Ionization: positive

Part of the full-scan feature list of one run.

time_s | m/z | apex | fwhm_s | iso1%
337 | 129.961 | 4.1e0 | 4 | -
337 | 154.995 | 1.8e1 | 4 | -
337 | 102.010 | 5.6e0 | 4 | -
338 | 660.202 | 2.1e1 | 3 | -
338 | 145.938 | 1.3e1 | 5 | -
338 | 157.032 | 3.0e0 | 3 | -
338 | 114.976 | 1.2e1 | 5 | -
338 | 124.965 | 5.1e0 | 10 | -
339 | 101.514 | 4.1e0 | 4 | -
339 | 129.950 | 3.0e0 | 4 | -
339 | 209.080 | 4.1e0 | 4 | -
339 | 223.997 | 3.8e0 | 3 | -
339 | 564.300 | 3.0e0 | 3 | -
340 | 131.972 | 8.1e0 | 7 | -
340 | 137.986 | 4.1e0 | 6 | -
340 | 102.095 | 9.1e0 | 5 | -
341 | 125.988 | 4.1e0 | 3 | -
341 | 112.522 | 3.0e0 | 4 | -
341 | 153.055 | 3.0e0 | 3 | -
342 | 115.967 | 1.5e1 | 7 | -
342 | 100.510 | 1.1e1 | 5 | -
342 | 113.016 | 4.1e0 | 5 | -
343 | 671.233 | 3.0e0 | 5 | -
343 | 607.210 | 2.0e0 | 3 | -
344 | 258.896 | 8.1e0 | 5 | -
344 | 771.234 | 3.0e1 | 3 | -
344 | 169.980 | 1.2e1 | 4 | -
344 | 102.015 | 1.1e1 | 4 | -
345 | 117.963 | 9.1e0 | 4 | -
345 | 152.983 | 2.0e0 | 3 | -
345 | 111.987 | 1.5e1 | 12 | -
345 | 126.963 | 6.1e0 | 7 | -
345 | 137.984 | 3.0e0 | 3 | -
346 | 111.518 | 6.1e0 | 7 | -
346 | 820.297 | 3.0e0 | 4 | -
346 | 159.962 | 9.7e0 | 5 | -
347 | 112.020 | 2.3e1 | 10 | -
347 | 155.002 | 1.3e1 | 3 | -
347 | 137.984 | 3.0e0 | 3 | -
348 | 158.003 | 1.5e1 | 5 | -
348 | 117.941 | 1.0e1 | 13 | -
348 | 149.965 | 6.1e0 | 5 | -
348 | 100.012 | 5.1e0 | 5 | -
348 | 201.018 | 4.1e0 | 3 | -
349 | 112.965 | 1.0e1 | 4 | -
349 | 133.944 | 2.0e0 | 4 | -
349 | 111.523 | 6.3e0 | 6 | -
349 | 102.097 | 5.1e0 | 5 | -
349 | 551.129 | 2.0e0 | 3 | -
350 | 558.178 | 2.8e1 | 4 | -
350 | 219.111 | 1.2e1 | 4 | -
350 | 114.971 | 1.2e1 | 5 | -
351 | 156.968 | 1.2e1 | 7 | -
352 | 110.019 | 1.6e1 | 3 | -
352 | 112.018 | 2.5e1 | 13 | -
352 | 153.962 | 6.1e0 | 5 | -
353 | 139.040 | 2.6e1 | 4 | -
354 | 237.969 | 2.2e1 | 5 | -
354 | 100.509 | 1.2e1 | 4 | -
354 | 121.032 | 1.2e1 | 3 | -
354 | 159.971 | 1.1e1 | 3 | -
355 | 117.969 | 6.1e0 | 6 | -
355 | 113.019 | 5.1e0 | 6 | -
355 | 102.093 | 7.1e0 | 5 | -
355 | 201.016 | 4.1e0 | 4 | -
357 | 160.982 | 3.0e0 | 4 | -
359 | 112.960 | 1.0e1 | 4 | -
360 | 303.896 | 8.1e0 | 6 | -
361 | 112.021 | 2.2e1 | 7 | -
361 | 149.961 | 7.6e0 | 3 | -
361 | 147.975 | 3.0e0 | 5 | -
362 | 469.120 | 1.8e1 | 3 | -
362 | 100.016 | 8.1e0 | 2 | -
362 | 241.882 | 5.8e0 | 3 | -
363 | 112.964 | 1.0e1 | 4 | -
363 | 130.008 | 1.2e1 | 2 | -
364 | 331.092 | 1.0e1 | 6 | -
364 | 131.974 | 4.1e0 | 2 | -
365 | 111.988 | 2.1e1 | 5 | -
365 | 115.966 | 1.6e1 | 5 | -
366 | 149.954 | 6.1e0 | 6 | -
366 | 132.968 | 2.0e0 | 4 | -
366 | 114.972 | 1.1e1 | 9 | -
366 | 142.964 | 5.1e0 | 3 | -
366 | 808.338 | 2.0e0 | 5 | -
367 | 690.224 | 1.9e1 | 5 | -
367 | 110.022 | 1.8e1 | 10 | -
367 | 171.997 | 1.1e1 | 12 | -
367 | 140.997 | 5.1e0 | 3 | -
367 | 102.095 | 5.1e0 | 4 | -
368 | 155.973 | 4.1e0 | 6 | -
368 | 163.995 | 3.0e0 | 3 | -
368 | 1492.027 | 2.0e0 | 4 | -
369 | 112.019 | 2.6e1 | 5 | -
369 | 100.511 | 1.7e1 | 14 | -
370 | 113.014 | 5.1e0 | 4 | -
371 | 102.031 | 9.1e0 | 5 | -
372 | 117.935 | 6.1e0 | 8 | -
372 | 126.959 | 6.1e0 | 3 | -
373 | 112.021 | 2.2e1 | 6 | -
